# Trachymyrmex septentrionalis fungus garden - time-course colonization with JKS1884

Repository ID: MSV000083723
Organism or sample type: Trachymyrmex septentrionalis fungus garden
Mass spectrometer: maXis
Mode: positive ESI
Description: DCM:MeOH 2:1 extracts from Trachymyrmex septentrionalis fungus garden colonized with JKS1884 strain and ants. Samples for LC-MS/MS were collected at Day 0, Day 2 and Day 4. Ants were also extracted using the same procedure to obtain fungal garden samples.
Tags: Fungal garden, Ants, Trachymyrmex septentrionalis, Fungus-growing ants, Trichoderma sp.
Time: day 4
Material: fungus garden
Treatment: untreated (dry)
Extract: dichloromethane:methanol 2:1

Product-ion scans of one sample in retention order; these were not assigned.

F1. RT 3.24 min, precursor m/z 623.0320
125.993:36  269.936:56  287.948:41  289.942:59  290.928:43  291.937:43  329.957:41  331.952:114  333.951:39  351.960:85  353.955:55  373.963:35  393.969:219  395.964:44  413.976:142  415.973:128  455.988:198  457.982:64  475.992:251  477.988:397  478.986:37  540.005:1000  541.009:128  558.016:340  559.019:39  623.032:870

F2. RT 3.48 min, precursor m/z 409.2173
105.095:63  109.102:75  116.073:58  120.083:379  121.103:70  135.120:81  153.055:61  159.121:91  163.075:75  165.059:59  171.027:66  173.096:72  173.133:72  195.117:62  205.116:59  211.149:62  215.160:62  219.150:145  226.171:81  234.118:93  239.184:86  268.122:66  271.111:70  275.160:76  301.168:72  331.103:71  345.201:76  347.187:111  348.180:66  349.189:91  359.147:59  370.135:59  389.188:123  391.207:290  407.200:487  409.219:1000

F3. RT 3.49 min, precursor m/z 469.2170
101.027:61  103.056:27  105.074:56  115.043:73  119.087:27  120.083:214  130.069:44  132.083:575  133.052:1000  133.085:63  134.055:65  144.103:43  160.079:27  161.047:82  162.075:27  175.117:32  178.087:297  179.087:66  189.126:32  202.106:36  227.151:31  249.146:31  250.113:39  264.120:92  291.169:144  292.118:299  292.177:38  293.125:38  310.129:823  311.131:152  323.167:25  345.069:31  369.239:29  467.223:42  467.266:52  469.218:34

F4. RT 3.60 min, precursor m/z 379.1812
109.106:30  135.118:45  145.051:29  159.121:35  166.051:102  175.113:62  178.050:182  187.113:59  192.068:43  213.129:56  220.098:1000  221.066:27  221.100:116  227.139:31  229.128:37  234.112:323  235.115:61  237.129:30  239.142:38  241.161:32  247.137:42  257.153:48  269.151:37  271.137:29  271.169:41  281.146:36  285.151:37  289.179:28  293.137:80  299.167:62  305.141:28  315.151:30  331.151:47  343.155:28  377.153:62  377.190:102

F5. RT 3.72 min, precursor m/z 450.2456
110.078:54  121.071:55  144.108:52  145.101:51  149.063:73  149.135:58  184.107:50  189.094:83  191.136:49  199.140:82  202.106:103  203.044:86  209.081:58  209.119:59  219.140:51  221.137:53  243.107:50  246.092:64  251.123:62  251.144:54  253.119:56  289.108:78  315.150:77  315.169:66  338.136:58  375.218:83  384.081:55  389.197:52  389.249:50  413.191:54  416.210:72  432.231:450  433.242:109  435.254:56  448.212:93  450.249:1000

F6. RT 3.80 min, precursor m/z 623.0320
125.994:36  269.937:41  287.947:51  289.943:69  290.928:42  291.938:41  311.948:35  329.958:40  331.953:146  333.949:47  351.961:92  353.954:52  373.964:46  391.974:37  393.971:228  395.966:48  413.977:153  415.971:144  455.987:203  457.981:80  475.993:232  477.988:402  478.985:43  494.003:33  540.006:1000  541.007:119  558.017:360  559.020:45  623.032:911

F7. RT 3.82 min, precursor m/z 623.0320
269.936:37  287.947:51  289.943:66  290.927:38  291.939:36  329.958:44  331.953:118  333.949:37  351.959:95  353.956:53  373.962:42  393.970:230  395.965:40  413.976:142  415.972:135  455.986:199  457.982:68  475.992:242  477.989:390  478.985:37  540.006:1000  541.009:101  558.016:343  623.032:921

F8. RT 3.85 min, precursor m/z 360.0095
105.076:30  135.115:37  143.053:117  151.077:45  163.113:44  171.081:33  183.079:33  197.099:44  199.106:36  203.108:186  204.114:40  207.119:42  214.094:44  215.110:62  215.138:45  224.115:40  225.126:265  239.103:48  251.108:36  251.145:94  253.126:31  265.160:119  269.161:36  279.134:31  283.169:799  284.173:74  296.149:56  297.148:1000  298.153:147  299.161:75  314.171:233  315.172:89  325.141:75  325.181:31  342.168:99  343.189:162

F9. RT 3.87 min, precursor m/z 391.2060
95.088:73  135.087:41  145.096:43  149.026:74  166.050:113  169.050:37  171.116:35  172.099:45  173.131:38  175.111:38  178.052:301  179.070:45  185.100:41  187.152:48  194.049:50  204.034:81  204.066:35  206.044:56  214.082:46  222.038:164  223.044:69  232.096:542  233.094:64  234.113:54  257.155:37  269.150:41  269.187:58  270.188:41  287.201:39  295.137:45  331.181:39  371.189:106  375.186:41  389.193:488  389.247:58  391.208:1000

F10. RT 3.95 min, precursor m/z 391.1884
107.083:56  113.066:56  123.119:67  146.062:57  149.029:113  164.033:75  165.018:99  166.053:230  177.044:100  178.050:903  179.053:95  187.108:61  191.110:87  192.064:190  194.045:88  206.046:73  214.084:60  222.039:130  225.161:64  227.183:52  232.097:822  233.103:93  234.113:1000  235.116:103  242.007:52  245.149:51  250.103:68  259.123:56  267.146:65  278.102:183  279.104:57  307.131:118  347.216:57  373.195:70  389.190:385  389.257:118

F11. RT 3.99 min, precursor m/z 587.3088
105.075:20  116.073:96  130.069:18  132.093:15  137.060:15  163.116:18  165.093:19  178.052:59  179.053:22  184.074:39  192.072:20  201.091:17  202.113:17  211.144:15  213.124:1000  214.128:76  215.132:29  221.148:18  225.112:19  232.095:70  234.112:625  235.118:120  239.125:20  241.176:77  262.107:283  263.109:47  277.171:32  301.174:17  316.180:17  329.177:37  333.150:20  374.182:18  375.195:17  386.146:18  558.016:78  559.022:21

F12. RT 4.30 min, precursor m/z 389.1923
119.088:16  123.114:19  124.076:16  127.006:17  143.050:53  145.069:16  174.053:16  187.075:35  187.112:28  187.152:20  197.099:25  199.148:23  210.101:22  213.089:21  222.100:24  223.097:16  223.143:19  229.193:15  231.115:15  236.109:16  243.097:17  247.079:16  251.141:54  278.101:30  280.132:15  297.147:386  298.157:26  303.154:18  314.177:24  315.155:22  341.078:22  353.253:19  369.175:22  370.200:16  371.186:18  389.191:1000

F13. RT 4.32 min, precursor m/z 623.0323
125.994:35  269.938:39  287.947:42  289.942:66  290.928:41  329.957:36  331.953:141  333.948:40  351.960:88  353.956:52  373.964:41  393.970:232  395.965:50  411.979:36  413.975:152  415.972:151  455.986:215  457.983:84  475.993:233  477.988:419  478.987:53  494.003:34  540.005:1000  541.008:117  558.016:336  559.018:44  623.031:911

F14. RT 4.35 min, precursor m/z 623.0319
287.946:39  289.943:64  290.927:46  331.952:133  333.948:41  351.960:76  353.954:38  373.962:48  393.969:207  413.976:132  415.973:137  455.987:178  457.982:65  475.992:202  477.989:385  540.005:1000  541.008:120  558.017:314  559.020:39  623.032:996

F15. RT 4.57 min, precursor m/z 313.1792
115.058:58  119.089:61  129.073:71  131.088:110  133.068:62  133.103:64  145.065:161  145.102:77  149.094:68  151.116:72  157.102:97  159.026:104  159.082:1000  160.084:195  169.100:93  171.084:75  181.101:65  185.096:930  186.102:99  195.118:157  197.096:178  197.134:121  198.107:62  199.110:87  207.118:59  211.114:331  237.131:88  239.177:77  249.165:99  251.184:114  252.150:248  253.156:125  267.175:173  268.173:70  269.193:115  313.177:730

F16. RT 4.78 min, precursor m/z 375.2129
109.029:70  109.101:64  120.085:67  121.099:69  137.056:58  145.059:135  149.133:71  155.086:75  158.069:64  159.115:104  167.098:72  168.145:66  175.124:78  175.157:64  182.119:125  186.094:62  187.078:99  191.021:55  194.088:56  196.128:55  211.118:98  217.091:71  219.105:61  225.085:56  225.114:59  237.163:90  245.116:58  255.068:86  301.210:69  313.171:70  373.195:110  373.232:67  375.213:1000

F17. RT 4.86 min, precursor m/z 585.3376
123.117:382  124.125:79  125.098:35  145.052:84  159.067:120  164.999:47  184.073:349  185.076:45  202.108:570  203.112:78  216.123:1000  217.126:98  223.091:43  228.179:36  242.140:60  287.159:41  298.201:62  324.218:251  325.222:40  331.187:59  332.190:41  333.199:35  347.150:42  371.218:657  372.220:156  393.978:53  397.205:39  397.237:40  399.242:37  416.212:36  475.988:76  494.005:39  495.995:47  558.011:244  559.019:63  585.341:310

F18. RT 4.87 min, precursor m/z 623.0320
125.994:39  269.939:40  287.948:48  289.942:77  291.940:43  329.956:40  331.953:122  333.949:40  351.960:85  352.944:39  353.954:52  373.963:50  393.969:221  395.963:41  413.976:165  415.972:141  455.987:187  457.983:69  475.994:239  477.988:381  478.986:48  540.006:1000  541.011:107  558.017:362  559.021:41  623.032:972

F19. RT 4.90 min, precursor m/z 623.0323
287.947:48  289.944:67  291.938:36  331.952:114  351.960:77  353.955:46  373.964:47  393.969:217  395.968:41  413.974:135  415.972:123  455.986:182  457.980:63  475.993:208  477.988:350  478.988:43  540.006:952  541.009:117  558.016:295  559.021:36  623.032:1000

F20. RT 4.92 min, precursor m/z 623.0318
125.993:38  269.937:41  287.948:35  289.943:77  290.928:47  291.936:42  311.948:35  331.954:117  333.950:36  349.964:36  351.959:89  353.955:55  393.970:212  413.977:149  415.973:146  455.987:214  457.984:67  475.994:223  477.989:393  478.988:47  540.006:1000  541.008:104  558.017:323  559.018:37  623.032:899

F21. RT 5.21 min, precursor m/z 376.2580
124.088:5  125.073:25  126.057:32  191.118:13  202.105:5  208.144:53  209.129:267  210.123:30  218.129:109  219.116:30  260.155:6  274.190:21  275.175:130  276.181:22  292.201:348  293.187:215  294.189:31  295.194:5  302.186:403  303.189:65  304.193:6  343.224:15  358.249:36  359.253:11  376.258:1000

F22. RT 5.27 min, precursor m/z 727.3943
189.043:77  199.064:99  203.062:115  207.098:59  211.064:141  213.081:90  215.061:129  217.075:261  229.074:541  230.081:76  231.091:166  233.070:104  237.080:67  239.059:66  241.074:148  245.074:75  247.086:1000  248.088:103  255.090:191  257.070:197  257.108:59  259.085:333  265.082:60  271.086:255  273.100:331  274.102:54  275.080:109  283.085:180  285.103:62  289.092:83  301.096:85  347.154:69  349.169:74  365.162:75  367.182:85  383.173:53

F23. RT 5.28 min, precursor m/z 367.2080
100.117:51  105.070:13  119.089:17  131.090:18  135.081:19  140.106:25  151.073:22  154.126:24  158.119:13  170.119:50  191.104:26  196.140:13  205.120:41  207.099:1000  208.103:153  209.109:31  217.078:21  217.124:14  219.095:26  220.106:19  221.115:124  222.121:13  224.128:92  225.128:15  229.074:16  233.113:52  234.123:24  242.135:48  245.114:15  246.122:28  261.112:21  279.121:51  292.230:20  317.205:15  333.204:86  367.206:16

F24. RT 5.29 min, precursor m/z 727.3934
128.988:54  165.012:65  171.033:51  189.045:94  197.049:100  203.064:51  207.099:65  211.067:123  215.059:148  217.073:300  227.059:79  229.076:582  231.091:170  233.072:91  239.060:72  241.078:133  243.085:105  245.072:79  246.079:56  247.085:1000  248.089:97  253.078:76  255.090:178  257.067:61  257.108:130  259.085:337  271.085:168  273.101:344  274.103:61  275.082:117  283.086:182  285.092:60  301.098:56  365.160:58  367.206:91  383.183:104

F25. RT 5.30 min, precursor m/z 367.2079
100.115:29  132.098:33  135.081:30  136.079:49  140.108:33  145.104:36  146.100:38  161.093:32  166.126:48  170.118:82  176.109:29  189.045:46  191.106:46  193.083:42  195.097:38  202.110:40  205.118:30  206.127:29  207.100:1000  208.104:193  217.051:30  219.101:87  221.114:177  224.130:103  233.114:65  242.135:32  246.126:33  247.126:42  251.092:31  261.108:64  271.140:30  273.108:60  277.111:32  279.125:197  317.213:37  333.204:73

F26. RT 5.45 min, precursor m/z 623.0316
269.936:46  287.946:45  289.943:63  331.952:108  333.948:36  351.959:89  352.945:37  353.957:39  373.966:37  393.969:227  413.974:128  415.971:157  455.987:204  457.982:53  475.994:230  477.989:376  478.985:41  540.005:980  541.008:109  558.016:333  559.022:37  623.032:1000

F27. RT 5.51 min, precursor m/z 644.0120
95.081:48  105.073:51  109.107:64  123.079:52  149.060:83  159.084:61  165.126:49  169.094:48  173.133:48  177.137:66  201.129:84  219.099:69  245.117:91  254.283:65  264.264:79  269.192:49  273.168:58  282.279:207  300.287:277  301.210:54  301.294:107  315.196:59  318.298:1000  319.181:48  319.304:212  331.188:346  333.163:49  333.198:95  335.220:298  336.219:97  368.170:49  387.207:68  411.203:58  513.282:57  627.359:64  644.021:218

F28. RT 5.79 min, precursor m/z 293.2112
95.091:32  97.109:38  100.053:28  102.094:33  121.063:40  121.107:50  123.081:27  133.105:62  137.096:33  141.070:28  143.062:28  143.100:45  145.051:37  145.086:41  147.083:38  150.035:32  151.114:66  151.143:27  152.124:31  161.136:58  162.104:32  165.128:33  173.136:48  177.087:30  177.129:66  178.135:33  191.135:32  202.106:101  227.138:33  237.114:32  237.147:73  245.190:87  247.202:35  263.122:27  284.203:28  293.210:1000

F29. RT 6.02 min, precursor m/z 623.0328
125.993:51  287.947:37  289.942:70  290.927:38  291.938:43  329.957:35  331.954:102  333.947:35  351.960:81  353.955:55  373.963:37  393.970:235  413.975:133  415.971:131  455.987:180  457.982:62  475.991:206  477.988:398  478.987:44  540.005:1000  541.010:136  558.015:308  623.032:998

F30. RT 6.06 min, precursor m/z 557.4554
95.088:56  105.074:62  109.106:56  119.087:104  121.104:57  131.087:83  133.103:69  135.118:66  145.102:133  147.118:98  159.117:71  161.132:150  173.133:89  175.149:169  183.116:66  185.133:68  187.149:125  189.166:96  197.133:59  199.149:65  201.163:63  245.227:68  279.234:71  291.231:71  303.230:141  305.247:58  317.243:103  331.260:75  387.322:60  401.337:59  415.360:56  445.327:60  459.347:63  521.434:99  539.444:108  557.455:1000

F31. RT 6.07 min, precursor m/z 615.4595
301.212:133  302.216:23  319.223:1000  320.227:206  321.226:17

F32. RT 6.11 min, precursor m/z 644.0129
103.052:21  114.105:20  135.058:20  135.079:225  153.094:45  177.125:26  205.126:31  206.129:1000  207.100:22  211.041:19  211.153:19  223.129:29  227.128:19  247.130:126  253.219:20  257.106:21  264.139:19  267.175:18  287.122:19  313.186:22  317.213:22  319.223:19  329.175:25  331.197:34  331.228:21  333.200:154  334.205:28  335.114:20  335.218:478  336.231:31  349.085:22  349.160:23  351.184:33  353.196:20  517.298:21  644.006:26

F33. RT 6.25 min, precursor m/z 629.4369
133.104:34  135.086:53  135.116:23  150.133:27  170.096:27  184.078:29  187.115:23  187.149:24  189.164:34  192.065:29  197.136:50  200.116:24  207.101:170  208.108:26  213.124:27  225.118:32  247.132:52  248.139:25  251.088:24  262.112:26  291.200:27  301.211:25  315.181:33  317.208:1000  318.211:229  319.221:58  334.178:26  335.219:104  337.150:26  337.232:34  351.189:41  369.195:91  370.201:26  497.295:28  498.292:23  629.428:33

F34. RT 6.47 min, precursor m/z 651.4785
177.125:32  207.100:1000  208.103:113  319.224:22  337.234:339  338.236:71  353.201:11

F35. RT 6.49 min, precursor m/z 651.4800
207.099:1000  208.103:104  319.223:24  337.234:314  338.237:65

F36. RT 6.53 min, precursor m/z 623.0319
269.937:42  287.948:53  289.944:73  290.925:46  291.938:46  311.948:34  329.957:50  331.953:114  333.949:39  351.960:80  352.944:40  353.956:49  373.964:35  393.970:203  395.963:35  411.981:38  413.975:159  415.972:144  455.986:206  457.987:60  475.992:226  477.988:369  478.987:52  540.006:1000  541.008:130  558.015:318  623.032:947

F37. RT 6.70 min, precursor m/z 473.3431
97.102:54  107.079:60  109.062:61  109.104:120  111.080:55  133.103:73  144.083:50  145.102:54  146.108:50  149.132:56  151.078:49  153.130:53  159.083:83  173.079:95  174.105:59  175.144:49  187.153:54  190.105:49  190.175:90  192.045:48  193.126:56  201.127:57  202.137:49  209.131:51  215.107:92  219.141:72  246.998:59  249.151:56  275.202:54  293.124:53  337.217:52  339.376:49  426.320:50  427.168:55  456.322:57  473.346:1000

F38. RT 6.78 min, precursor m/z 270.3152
121.104:63  135.077:53  143.092:73  143.935:72  144.089:53  145.066:60  148.089:58  148.976:52  158.153:56  162.128:49  171.119:49  189.085:73  202.103:113  213.094:66  243.092:49  253.072:60  268.261:52  270.315:1000

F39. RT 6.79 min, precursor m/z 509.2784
119.086:57  142.086:47  153.051:47  161.136:50  163.114:46  167.982:49  173.128:44  174.125:50  183.102:52  184.122:49  189.165:43  194.864:44  201.162:51  205.091:55  207.100:75  212.216:58  220.021:46  229.117:51  233.147:96  236.039:72  266.147:46  290.149:48  321.118:76  323.062:56  376.185:96  434.325:54  453.220:105  454.227:77  467.310:88  469.320:46  473.151:43  506.403:49  509.278:1000

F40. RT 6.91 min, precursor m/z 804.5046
95.088:233  107.089:241  109.098:113  119.091:165  133.104:159  135.118:136  137.099:111  139.110:119  145.100:102  149.135:184  173.123:150  180.137:299  184.075:1000  185.079:102  187.147:142  220.175:255  236.166:104  238.184:133  243.221:119  261.217:109  277.216:133  278.113:211  296.133:109  304.259:111  317.246:314  320.253:171  335.256:280  352.150:346  392.182:147  400.229:106  489.348:138  530.387:168  595.467:516  596.471:271  611.466:354  612.458:125
